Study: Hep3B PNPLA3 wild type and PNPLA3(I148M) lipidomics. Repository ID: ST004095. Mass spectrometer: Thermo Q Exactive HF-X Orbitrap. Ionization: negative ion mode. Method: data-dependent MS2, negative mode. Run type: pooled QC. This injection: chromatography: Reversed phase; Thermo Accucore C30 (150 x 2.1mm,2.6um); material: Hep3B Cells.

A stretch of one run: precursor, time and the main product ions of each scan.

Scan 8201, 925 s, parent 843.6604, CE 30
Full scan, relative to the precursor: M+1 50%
**DOMINANT (over 50%)** 302.8289
**INTERMEDIATE (10 to 50%)** 62.0715,66.9585,168.0424,313.1065,347.9473,377.2632,462.2068,482.3390,562.9231

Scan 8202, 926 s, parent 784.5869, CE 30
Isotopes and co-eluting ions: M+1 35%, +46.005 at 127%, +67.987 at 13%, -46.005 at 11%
**DOMINANT (over 50%)** 302.8226
**INTERMEDIATE (10 to 50%)** 62.0585,92.0981,200.1978,275.2195,279.1965,285.3185,321.2805,590.3394,634.0322,701.6902

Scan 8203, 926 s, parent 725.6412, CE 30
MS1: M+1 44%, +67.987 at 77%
**DOMINANT (over 50%)** 116.1208,302.8278,321.8660,460.6538,575.6337

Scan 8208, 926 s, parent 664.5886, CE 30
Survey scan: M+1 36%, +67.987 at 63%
**DOMINANT (over 50%)** 302.8359
**INTERMEDIATE (10 to 50%)** 83.9941,253.2559,262.1707,295.3568,308.8846,352.9728,359.7472,432.7493,450.4540,479.4067,632.2239

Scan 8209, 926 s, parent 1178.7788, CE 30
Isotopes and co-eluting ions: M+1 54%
**DOMINANT (over 50%)** 89.0233,95.1329,101.0233,179.0559,297.0595,302.8307,377.3179,400.9614,408.8582,449.3799

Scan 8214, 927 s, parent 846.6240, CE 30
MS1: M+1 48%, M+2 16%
**DOMINANT (over 50%)** 302.8247
**INTERMEDIATE (10 to 50%)** 62.0607,103.8553,108.0835,252.2562,255.2226,281.2486,301.7818,306.0998,307.0942,379.1789,531.9512,558.0949,601.1458,701.3067,822.6146

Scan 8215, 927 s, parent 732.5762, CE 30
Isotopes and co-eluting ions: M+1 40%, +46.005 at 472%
**DOMINANT (over 50%)** 112.9846
**INTERMEDIATE (10 to 50%)** 93.1137,103.9279,122.9243,182.1759,203.0506,289.7256,289.8418,648.7497,708.5821

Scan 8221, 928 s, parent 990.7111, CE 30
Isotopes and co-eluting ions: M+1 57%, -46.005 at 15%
**DOMINANT (over 50%)** 214.1297,219.8242,266.3169,302.8299,342.8609,405.2223,511.0011,725.5869,738.0673,944.1245
**INTERMEDIATE (10 to 50%)** 191.8127

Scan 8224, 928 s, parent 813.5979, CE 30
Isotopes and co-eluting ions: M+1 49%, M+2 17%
**DOMINANT (over 50%)** 112.9846,302.8333
**INTERMEDIATE (10 to 50%)** 68.9947,81.9714,243.2605,296.0786,344.3463,386.0881,401.8384,437.0631,776.0264

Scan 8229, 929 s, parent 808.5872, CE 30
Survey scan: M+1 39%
**DOMINANT (over 50%)** 100.1131,302.8355,303.2328,362.4197,408.2161,745.1076

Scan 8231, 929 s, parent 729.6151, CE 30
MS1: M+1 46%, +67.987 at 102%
**DOMINANT (over 50%)** 302.8350
**INTERMEDIATE (10 to 50%)** 159.9176,257.0895,275.0335,473.2668,702.3401

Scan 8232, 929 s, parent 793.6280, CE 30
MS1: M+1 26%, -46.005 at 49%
**DOMINANT (over 50%)** 112.9845,144.1056,338.2209,552.1964
**INTERMEDIATE (10 to 50%)** 64.0384,71.9101,142.0875,173.0997,184.7792,378.7020,505.0442

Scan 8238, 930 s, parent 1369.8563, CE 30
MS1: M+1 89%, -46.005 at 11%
**DOMINANT (over 50%)** 113.0233
**INTERMEDIATE (10 to 50%)** 100.0535,101.0235,140.8584,161.0443,209.9339,255.0787,274.7704,290.8629,302.8277,345.0244,362.9485,787.0029,939.8217,1118.7399,1142.6658

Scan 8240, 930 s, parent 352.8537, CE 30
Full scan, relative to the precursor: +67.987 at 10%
**DOMINANT (over 50%)** 215.0789
**INTERMEDIATE (10 to 50%)** 77.0736,146.9377,182.0152,215.0896,216.1048,347.7780

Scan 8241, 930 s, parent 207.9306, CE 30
**DOMINANT (over 50%)** 71.0375,85.0827,98.0153,130.0304,145.1068

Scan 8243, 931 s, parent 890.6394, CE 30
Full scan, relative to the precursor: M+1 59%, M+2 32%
**DOMINANT (over 50%)** 211.0805
**INTERMEDIATE (10 to 50%)** 62.0109,104.9623,156.2004,211.0684,250.2108,287.7197,302.8198,302.8374,305.1213,376.0925,664.1039,782.4863,867.3564,890.6376
**MINOR (up to 10%)** 78.0151

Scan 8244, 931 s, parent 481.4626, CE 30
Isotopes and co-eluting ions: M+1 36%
**DOMINANT (over 50%)** 123.1073,152.1426,155.1100,199.2297,280.8216

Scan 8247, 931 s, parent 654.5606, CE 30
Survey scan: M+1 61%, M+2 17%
**DOMINANT (over 50%)** 52.0623,55.0748,84.8747,107.9370,134.8481,173.0951,193.1343,228.2314,249.7527,339.0485,358.0448

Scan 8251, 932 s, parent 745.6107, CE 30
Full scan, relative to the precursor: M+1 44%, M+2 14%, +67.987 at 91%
**DOMINANT (over 50%)** 107.1400,230.2482,301.3120,302.8312
**INTERMEDIATE (10 to 50%)** 130.0400,311.0406,515.0920,641.8673

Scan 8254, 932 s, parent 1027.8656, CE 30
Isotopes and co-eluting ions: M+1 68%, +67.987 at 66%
**DOMINANT (over 50%)** 97.8648,115.9663,204.7919,221.2047,250.9175,302.8325,332.6805,395.7837,733.5150,738.8441,781.8844,881.7435,926.2404

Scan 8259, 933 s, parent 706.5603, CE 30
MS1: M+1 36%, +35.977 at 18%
**DOMINANT (over 50%)** 302.8320
**INTERMEDIATE (10 to 50%)** 94.1190,101.8761,112.9846,118.0219,149.1285,256.9048,268.8181,273.0535,295.2756,358.3360,390.8283,411.0120,568.2913,576.9467

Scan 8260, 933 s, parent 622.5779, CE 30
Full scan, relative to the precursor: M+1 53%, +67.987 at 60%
**DOMINANT (over 50%)** 50.9437,53.0194,294.8573,302.8285,377.4422,412.1317,458.5582,485.7692,523.0992,574.4417

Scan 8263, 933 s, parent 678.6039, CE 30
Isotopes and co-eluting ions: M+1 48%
**DOMINANT (over 50%)** 61.0806,61.9181,83.0740,161.8169,246.1972,302.8313,304.1102,404.2211,476.2474,568.0355,590.2117

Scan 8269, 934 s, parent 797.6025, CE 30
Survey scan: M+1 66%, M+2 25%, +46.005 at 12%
**DOMINANT (over 50%)** 112.9844,302.8361
**INTERMEDIATE (10 to 50%)** 80.9882,108.9161,126.9211,168.0421,185.2044,333.0687,338.1091

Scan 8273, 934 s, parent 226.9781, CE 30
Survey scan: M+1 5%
**DOMINANT (over 50%)** 112.9845
**INTERMEDIATE (10 to 50%)** 68.9946
**MINOR (up to 10%)** 66.9523,72.0906,158.9776

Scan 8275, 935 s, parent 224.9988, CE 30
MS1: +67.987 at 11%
**DOMINANT (over 50%)** 111.0052,164.8947,224.9985
**INTERMEDIATE (10 to 50%)** 68.0570,68.9945,112.9843,148.8997,156.8603,158.0065,163.8868,181.0079,192.8902,204.9893

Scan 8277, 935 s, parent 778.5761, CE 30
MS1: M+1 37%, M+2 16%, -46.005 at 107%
**DOMINANT (over 50%)** 302.8328,303.2325
**INTERMEDIATE (10 to 50%)** 130.8650,229.0618,568.5149,724.7316

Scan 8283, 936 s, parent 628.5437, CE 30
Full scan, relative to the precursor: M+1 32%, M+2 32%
**DOMINANT (over 50%)** 67.9332,80.9970,193.0100,240.8268,302.8771,362.2166

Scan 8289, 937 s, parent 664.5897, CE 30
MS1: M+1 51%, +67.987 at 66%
**DOMINANT (over 50%)** 302.8236
**INTERMEDIATE (10 to 50%)** 51.0753,62.0518,69.9157,85.0706,112.0077,627.5213

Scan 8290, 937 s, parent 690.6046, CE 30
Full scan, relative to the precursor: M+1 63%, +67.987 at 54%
**DOMINANT (over 50%)** 62.0186,104.9742,112.9846,116.9048,178.2234,208.1448,228.9337,263.0025,302.1971,302.8284,460.6838,467.2147

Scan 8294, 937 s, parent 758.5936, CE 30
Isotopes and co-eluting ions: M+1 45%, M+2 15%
**DOMINANT (over 50%)** 112.9845,302.8271
**INTERMEDIATE (10 to 50%)** 60.0922,68.9947,124.8437,222.9375,279.2646,377.4557,592.7905,702.5070,730.8118

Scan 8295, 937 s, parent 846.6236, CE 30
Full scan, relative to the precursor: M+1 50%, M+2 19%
**DOMINANT (over 50%)** 204.0982,228.8320,281.2479,302.8303,423.7245,478.9272,528.3273,572.4356,637.0761,784.1727,795.9590

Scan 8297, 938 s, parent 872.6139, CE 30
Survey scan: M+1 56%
**DOMINANT (over 50%)** 302.8297
**INTERMEDIATE (10 to 50%)** 62.0592,74.9857,161.1130,509.6507,639.1194,645.3454,701.1682

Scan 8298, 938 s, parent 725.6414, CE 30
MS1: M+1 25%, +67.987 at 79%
**DOMINANT (over 50%)** 71.9547,93.0181,126.9703,193.0084,239.8729,242.2131,265.0534,271.9453,302.8309,367.4083,425.2379,510.9559,636.0501

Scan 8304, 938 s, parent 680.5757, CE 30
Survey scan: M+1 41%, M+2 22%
**DOMINANT (over 50%)** 57.0234,126.0917,133.0693,146.8736,194.7920,196.8579,206.2624,268.7450,280.7326,286.0656,302.8342,304.2292,317.1460,409.4066,418.7199

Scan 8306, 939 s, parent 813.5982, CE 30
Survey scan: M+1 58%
**DOMINANT (over 50%)** 112.9845
**INTERMEDIATE (10 to 50%)** 60.0846,176.9416,302.8305,607.5758

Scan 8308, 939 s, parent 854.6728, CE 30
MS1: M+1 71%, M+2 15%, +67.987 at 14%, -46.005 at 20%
**DOMINANT (over 50%)** 302.8300
**INTERMEDIATE (10 to 50%)** 76.0145,139.0169,152.1406,197.0101,255.8147,267.8491,296.2374,459.9889,525.0714

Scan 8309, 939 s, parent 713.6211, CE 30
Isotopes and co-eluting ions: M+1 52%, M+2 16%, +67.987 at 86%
**DOMINANT (over 50%)** 74.0068,81.8699,82.8717,121.8789,186.9377,254.9620,298.1652,302.8231,383.6507,611.1686

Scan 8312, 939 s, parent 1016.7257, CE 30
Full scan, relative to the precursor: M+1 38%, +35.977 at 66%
**DOMINANT (over 50%)** 302.8262,701.8910
**INTERMEDIATE (10 to 50%)** 143.9736,159.1920,165.9901,250.1722,302.8446,303.3708,357.3913,456.3247,458.0287,722.1534

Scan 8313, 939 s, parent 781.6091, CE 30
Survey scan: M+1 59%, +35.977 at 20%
**DOMINANT (over 50%)** 72.0884,112.9845,500.2744
**INTERMEDIATE (10 to 50%)** 137.9773,155.8478,302.8376,310.6731

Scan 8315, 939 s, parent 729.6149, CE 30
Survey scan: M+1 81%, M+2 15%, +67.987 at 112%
**DOMINANT (over 50%)** 302.8326
**INTERMEDIATE (10 to 50%)** 62.0426,197.0419,198.9916,263.8171,502.2398,538.8183

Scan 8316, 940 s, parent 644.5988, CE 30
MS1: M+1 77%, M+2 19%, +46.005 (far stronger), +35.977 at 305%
**DOMINANT (over 50%)** 302.8329,390.3738
**INTERMEDIATE (10 to 50%)** 59.0632,62.0550,97.9424,155.9653,273.7599,347.3318,401.3333

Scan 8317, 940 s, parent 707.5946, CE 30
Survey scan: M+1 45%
**DOMINANT (over 50%)** 61.9872,302.8186,302.8399
**INTERMEDIATE (10 to 50%)** 86.0065,112.9846,155.0434,186.8331,327.9381,370.0947,646.2094,647.0547,702.1948,705.2980

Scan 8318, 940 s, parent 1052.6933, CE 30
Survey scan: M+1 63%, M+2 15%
**DOMINANT (over 50%)** 302.8344,1052.6909
**INTERMEDIATE (10 to 50%)** 117.9921,144.0196,197.1746,206.7557,266.1794,498.6883,662.6073,840.4146,1008.4700

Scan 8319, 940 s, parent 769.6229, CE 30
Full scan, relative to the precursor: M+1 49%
**DOMINANT (over 50%)** 114.9275,140.0108,181.7981,202.9514,260.7586,264.8923,302.8368,363.7682,367.8961,405.8104,503.2444,627.2782,709.1248,712.3456

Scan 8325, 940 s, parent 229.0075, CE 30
**DOMINANT (over 50%)** 112.9845
**INTERMEDIATE (10 to 50%)** 68.9947,182.9881
**MINOR (up to 10%)** 51.9574,55.9697,64.0250,126.8972

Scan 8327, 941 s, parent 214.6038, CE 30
**DOMINANT (over 50%)** 51.0616,143.1162

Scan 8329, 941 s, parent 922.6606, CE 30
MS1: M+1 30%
**DOMINANT (over 50%)** 112.9843,302.8340,663.8320
**INTERMEDIATE (10 to 50%)** 68.9945,80.0762,93.1098,215.2737,504.1113,783.6813

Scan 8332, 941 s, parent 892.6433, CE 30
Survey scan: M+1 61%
**DOMINANT (over 50%)** 302.8324
**INTERMEDIATE (10 to 50%)** 70.8963,90.0896,232.0443,275.1584,499.3399,550.4731

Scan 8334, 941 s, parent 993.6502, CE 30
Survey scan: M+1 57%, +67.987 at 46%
**DOMINANT (over 50%)** 211.1689
**INTERMEDIATE (10 to 50%)** 108.0325,109.8754,112.9845,121.0653,211.1568,276.9935,302.8225,302.8399,333.8331,408.1231,425.7242,515.3444,519.6100,550.6526,601.5828,748.1783,751.1799

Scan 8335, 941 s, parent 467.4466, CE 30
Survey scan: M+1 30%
**DOMINANT (over 50%)** 302.8175,302.8389,467.4460
**INTERMEDIATE (10 to 50%)** 55.9999,59.0126,62.0805,70.9572,93.8593,104.0465,125.1271,233.9575,324.7959,400.1472

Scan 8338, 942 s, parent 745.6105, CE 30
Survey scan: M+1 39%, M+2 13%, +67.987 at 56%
**DOMINANT (over 50%)** 302.8347
**INTERMEDIATE (10 to 50%)** 62.0762,111.8560,124.9858,157.1000,195.0473,343.8430,348.9980,388.2715,410.7412,411.9703,669.0792,670.8103

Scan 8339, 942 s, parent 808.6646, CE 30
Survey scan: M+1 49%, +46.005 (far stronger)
**DOMINANT (over 50%)** 62.0726,89.0234,111.9426,302.8200,302.8405,702.4249
**INTERMEDIATE (10 to 50%)** 59.0128,71.0128,84.0968,101.0233,108.8764,416.0674,526.5314,751.1444,803.3392

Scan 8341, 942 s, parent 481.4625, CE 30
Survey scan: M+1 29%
**DOMINANT (over 50%)** 211.0660
**INTERMEDIATE (10 to 50%)** 85.8975,108.9335,112.0365,174.0809,193.1023,204.9558,211.0511,211.0806,211.2462,226.8519,302.8269,305.8519,481.4629

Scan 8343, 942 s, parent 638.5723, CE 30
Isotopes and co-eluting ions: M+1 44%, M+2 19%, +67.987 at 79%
**DOMINANT (over 50%)** 302.8396
**INTERMEDIATE (10 to 50%)** 62.0674,62.0690,63.9527,251.2294,271.8489,408.8599

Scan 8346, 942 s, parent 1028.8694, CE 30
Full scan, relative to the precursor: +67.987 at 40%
**DOMINANT (over 50%)** 302.8373
**INTERMEDIATE (10 to 50%)** 118.0247,235.1914,275.0521,340.2470,377.3352,406.7911,556.8140,705.2344,885.2520,1000.1725

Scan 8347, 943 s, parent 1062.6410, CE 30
**DOMINANT (over 50%)** 302.8287
**INTERMEDIATE (10 to 50%)** 112.9844,440.3092,511.0310,530.0041,648.6519,705.2639,780.8947,789.6996

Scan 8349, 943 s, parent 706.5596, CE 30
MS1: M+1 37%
**DOMINANT (over 50%)** 112.9847,214.9120,214.9228,302.8256
**INTERMEDIATE (10 to 50%)** 68.9947,69.0579,103.8584,310.2097,646.8620

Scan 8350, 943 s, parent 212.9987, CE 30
**DOMINANT (over 50%)** 168.9885
**MINOR (up to 10%)** 112.9844,118.9235,164.0862,166.9932,185.9384

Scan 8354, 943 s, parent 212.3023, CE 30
**DOMINANT (over 50%)** 168.9885
**MINOR (up to 10%)** 61.9539,93.9691,118.9235,174.0822

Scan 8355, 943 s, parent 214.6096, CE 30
**DOMINANT (over 50%)** 93.9563,97.8695,168.1053

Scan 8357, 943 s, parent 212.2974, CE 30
**DOMINANT (over 50%)** 168.9885
**MINOR (up to 10%)** 90.0477,112.9843,151.9334,168.8396

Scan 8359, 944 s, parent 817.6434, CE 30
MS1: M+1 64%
**DOMINANT (over 50%)** 302.8254
**INTERMEDIATE (10 to 50%)** 58.0317,63.9856,197.8203,268.7807,280.9038,302.8452,702.2280,809.8315

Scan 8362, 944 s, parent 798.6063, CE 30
**DOMINANT (over 50%)** 168.0423
**INTERMEDIATE (10 to 50%)** 78.9579,112.9845,213.0295,281.2485,309.2799
**MINOR (up to 10%)** 61.9721,95.8871,149.8753,213.0197,213.0401,302.8370,337.3105,383.3364,540.7630,640.4745,643.4136,721.8505

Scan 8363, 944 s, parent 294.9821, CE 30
**DOMINANT (over 50%)** 213.0103,213.0250,230.9858
**INTERMEDIATE (10 to 50%)** 52.0013,61.9844,158.9775

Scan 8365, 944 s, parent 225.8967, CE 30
**DOMINANT (over 50%)** 112.9845,136.8898,214.5190,214.5326,214.5465,214.6311,214.6406
**INTERMEDIATE (10 to 50%)** 60.1869,66.5411,68.5183,126.2573,161.5300

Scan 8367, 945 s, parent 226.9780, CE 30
**DOMINANT (over 50%)** 112.9845
**INTERMEDIATE (10 to 50%)** 68.9946,213.0637
**MINOR (up to 10%)** 63.9414,158.9776,213.0528,213.0775

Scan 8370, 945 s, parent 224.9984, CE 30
**DOMINANT (over 50%)** 111.0051,224.9988
**INTERMEDIATE (10 to 50%)** 62.0873,88.0447,130.9917,138.8689,164.8944,177.1610,181.0077,192.8893

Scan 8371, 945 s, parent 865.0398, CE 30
**DOMINANT (over 50%)** 302.8219
**INTERMEDIATE (10 to 50%)** 62.0802,62.0837,104.8967,105.8962,124.9735,167.1750,209.8249,235.1380,302.8429,315.8545,342.8219,355.7846,702.2989

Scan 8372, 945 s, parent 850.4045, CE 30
**DOMINANT (over 50%)** 302.8241
**INTERMEDIATE (10 to 50%)** 62.0837,62.9635,100.9905,284.9974,302.8449,357.0841,380.7138,608.5740,638.5469,702.3488

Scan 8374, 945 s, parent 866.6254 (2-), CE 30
**DOMINANT (over 50%)** 302.8221,302.8447
**INTERMEDIATE (10 to 50%)** 121.1895,121.9700,130.7061,161.7449,175.5616,205.8498,223.5179,702.6348,852.2432,941.9948,1016.6010,1113.6790,1363.3833

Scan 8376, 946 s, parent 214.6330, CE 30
**DOMINANT (over 50%)** 92.5442,105.7911,131.2214,170.1439

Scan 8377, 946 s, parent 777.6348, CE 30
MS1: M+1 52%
**DOMINANT (over 50%)** 212.8427,302.8202,302.8417,701.6996
**INTERMEDIATE (10 to 50%)** 56.9320,96.0558,140.9882,349.8466,352.8396

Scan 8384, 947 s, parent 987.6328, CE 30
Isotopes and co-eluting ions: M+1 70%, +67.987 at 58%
**DOMINANT (over 50%)** 302.8353
**INTERMEDIATE (10 to 50%)** 80.8715,87.0016,115.8539,137.0047,174.9553,210.7628,224.8457,245.1539,273.9637,867.5505
